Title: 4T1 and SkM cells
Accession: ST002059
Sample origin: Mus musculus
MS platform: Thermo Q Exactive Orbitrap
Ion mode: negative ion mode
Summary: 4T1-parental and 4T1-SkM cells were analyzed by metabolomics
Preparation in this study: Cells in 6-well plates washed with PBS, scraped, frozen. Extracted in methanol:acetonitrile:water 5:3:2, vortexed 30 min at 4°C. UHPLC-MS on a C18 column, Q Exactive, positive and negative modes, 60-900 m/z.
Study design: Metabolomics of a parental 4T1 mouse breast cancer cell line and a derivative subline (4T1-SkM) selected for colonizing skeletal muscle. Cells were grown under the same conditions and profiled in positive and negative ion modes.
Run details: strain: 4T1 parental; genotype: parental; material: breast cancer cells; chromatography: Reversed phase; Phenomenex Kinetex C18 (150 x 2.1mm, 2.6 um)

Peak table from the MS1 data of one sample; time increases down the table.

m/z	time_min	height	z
66.008	3.64	1.9e4	-
225.089	3.64	1.9e4	-
119.035	3.64	1.5e4	-
105.044	3.64	1.5e4	-
160.062	3.64	1.4e4	-
174.078	3.64	1.2e4	-
175.062	3.64	1.1e4	-
177.077	3.64	1.0e4	-
79.029	3.64	9.6e3	-
162.066	3.64	9.1e3	-
67.029	3.64	8.7e3	-
94.040	3.64	8.1e3	-
164.046	3.64	7.9e3	-
191.057	3.64	6.9e3	-
190.073	3.64	6.6e3	-
239.105	3.64	6.0e3	-
114.009	3.64	5.5e3	-
201.957	3.64	4.5e3	-
216.089	3.64	4.3e3	-
595.422	3.64	3.8e3	-
780.573	3.65	4.5e3	-
175.025	3.65	3.4e3	-
178.987	3.65	3.4e3	-
99.924	3.66	2.3e4	-
393.297	3.66	1.4e4	-
197.076	3.66	1.1e4	-
407.265	3.66	5.8e3	-
702.598	3.67	3.9e4	-
756.530	3.67	6.0e3	-
655.457	3.67	5.6e3	-
117.019	3.68	3.3e4	-
170.046	3.68	3.0e4	-
102.008	3.68	1.9e4	-
144.043	3.68	9.7e3	-
779.570	3.68	8.2e3	-
98.035	3.68	4.4e3	-
701.595	3.69	6.1e4	-
677.550	3.69	4.9e4	-
593.373	3.69	3.1e4	-
342.177	3.69	1.2e4	-
591.321	3.69	8.0e3	-
654.462	3.69	7.7e3	-
641.571	3.69	5.6e3	-
361.278	3.69	5.1e3	-
681.551	3.69	4.4e3	-
132.945	3.69	3.3e3	-
301.239	3.69	3.3e3	-
118.003	3.70	2.1e4	-
149.046	3.70	1.7e4	-
174.041	3.70	1.6e4	-
197.057	3.70	1.3e4	-
97.003	3.70	1.3e4	-
703.598	3.70	1.1e4	-
367.215	3.70	7.9e3	-
150.030	3.70	7.8e3	-
162.078	3.70	7.3e3	-
214.073	3.70	5.4e3	-
233.154	3.70	4.6e3	-
669.299	3.70	4.5e3	-
158.071	3.70	4.1e3	-
99.924	3.71	2.4e4	-
297.120	3.71	7.1e3	-
387.294	3.71	6.9e3	-
223.125	3.71	4.9e3	-
160.942	3.71	4.7e3	-
153.021	3.71	4.4e3	-
757.526	3.71	4.3e3	-
329.288	3.71	3.8e3	-
184.937	3.71	3.5e3	-
267.233	3.71	3.1e3	-
305.198	3.72	4.9e4	-
248.080	3.72	4.7e4	-
678.553	3.72	2.4e4	-
223.020	3.72	1.2e4	-
618.485	3.72	7.9e3	-
401.141	3.72	4.3e3	-
592.323	3.72	4.2e3	-
391.316	3.73	2.2e4	-
425.186	3.73	1.5e4	-
461.349	3.73	9.8e3	-
297.280	3.74	1.1e4	-
525.202	3.74	6.0e3	-
421.149	3.74	4.5e3	-
585.529	3.74	3.9e3	-
216.853	3.74	1.0e5	-
108.995	3.74	7.1e4	-
687.579	3.74	4.7e4	1
164.034	3.74	2.7e4	-
217.853	3.74	2.2e4	-
223.798	3.74	2.1e4	-
256.846	3.74	2.0e4	-
579.358	3.74	2.0e4	-
747.519	3.74	1.9e4	1
112.954	3.74	1.6e4	-
221.800	3.74	1.6e4	-
152.883	3.74	1.6e4	-
298.943	3.74	1.4e4	-
411.170	3.74	1.3e4	-
214.859	3.74	1.2e4	-
288.073	3.74	7.7e3	-
276.054	3.74	7.6e3	-
306.201	3.74	7.3e3	-
95.951	3.74	7.1e3	-
244.985	3.74	6.2e3	-
257.846	3.74	5.9e3	-
241.084	3.74	5.3e3	-
765.556	3.74	5.2e3	-
139.998	3.74	5.2e3	-
200.986	3.74	5.0e3	-
351.203	3.75	1.0e5	1
275.055	3.75	9.2e4	-
160.934	3.75	8.4e4	-
174.886	3.75	7.0e4	-
277.051	3.75	3.8e4	-
453.271	3.75	3.4e4	1
173.056	3.75	3.3e4	-
146.045	3.75	2.6e4	-
102.018	3.75	2.5e4	-
201.087	3.75	2.4e4	-
176.883	3.75	2.0e4	-
154.050	3.75	1.8e4	-
96.921	3.75	1.8e4	-
152.985	3.75	1.4e4	-
185.056	3.75	1.3e4	-
201.904	3.75	1.3e4	-
161.935	3.75	1.1e4	-
203.055	3.75	9.9e3	-
139.014	3.75	9.9e3	-
419.152	3.75	9.5e3	-
112.014	3.75	9.2e3	-
794.547	3.75	7.8e3	-
822.579	3.75	7.4e3	-
208.104	3.75	7.2e3	-
229.084	3.75	5.6e3	-
130.956	3.76	9.9e4	-
170.045	3.76	8.7e4	-
131.034	3.76	5.4e4	-
832.608	3.76	4.8e4	1
174.040	3.76	4.7e4	-
132.953	3.76	4.5e4	-
387.115	3.76	3.4e4	-
859.691	3.76	3.1e4	1
196.022	3.76	3.1e4	-
804.576	3.76	3.0e4	1
157.900	3.76	2.9e4	-
161.913	3.76	2.2e4	-
130.050	3.76	1.9e4	-
202.046	3.76	1.9e4	-
202.072	3.76	1.9e4	-
138.969	3.76	1.8e4	-
201.076	3.76	1.6e4	-
166.022	3.76	1.4e4	-
122.974	3.76	1.3e4	-
215.092	3.76	1.3e4	-
778.561	3.76	1.2e4	-
857.675	3.76	1.1e4	-
126.055	3.76	1.0e4	-
858.624	3.76	9.6e3	-
204.124	3.76	9.2e3	-
189.058	3.76	8.8e3	-
175.886	3.76	7.4e3	-
210.931	3.77	5.5e4	-
180.973	3.77	5.1e4	-
286.912	3.77	4.8e4	-
155.990	3.77	4.7e4	-
184.915	3.77	4.6e4	-
818.593	3.77	4.5e4	1
846.623	3.77	4.3e4	1
232.924	3.77	4.3e4	-
119.946	3.77	3.4e4	-
873.707	3.77	2.9e4	1
170.006	3.77	2.6e4	-
144.065	3.77	2.5e4	-
341.109	3.77	2.4e4	-
844.608	3.77	2.3e4	-
218.963	3.77	2.2e4	-
217.046	3.77	2.2e4	-
401.130	3.77	2.1e4	-
830.592	3.77	2.1e4	-
130.943	3.77	2.0e4	-
185.081	3.77	1.8e4	-
792.577	3.77	1.7e4	-
170.943	3.77	1.7e4	-
286.083	3.77	1.3e4	-
871.691	3.77	1.1e4	-
221.081	3.77	1.1e4	-
121.943	3.77	1.0e4	-
155.045	3.77	1.0e4	-
157.011	3.78	1.0e5	-
262.976	3.78	7.3e4	-
168.989	3.78	6.8e4	-
142.974	3.78	6.8e4	1
171.027	3.78	6.7e4	-
186.929	3.78	6.7e4	-
155.873	3.78	6.6e4	-
272.883	3.78	5.7e4	-
99.924	3.78	5.2e4	-
132.867	3.78	4.7e4	-
236.971	3.78	4.5e4	-
137.023	3.78	3.9e4	-
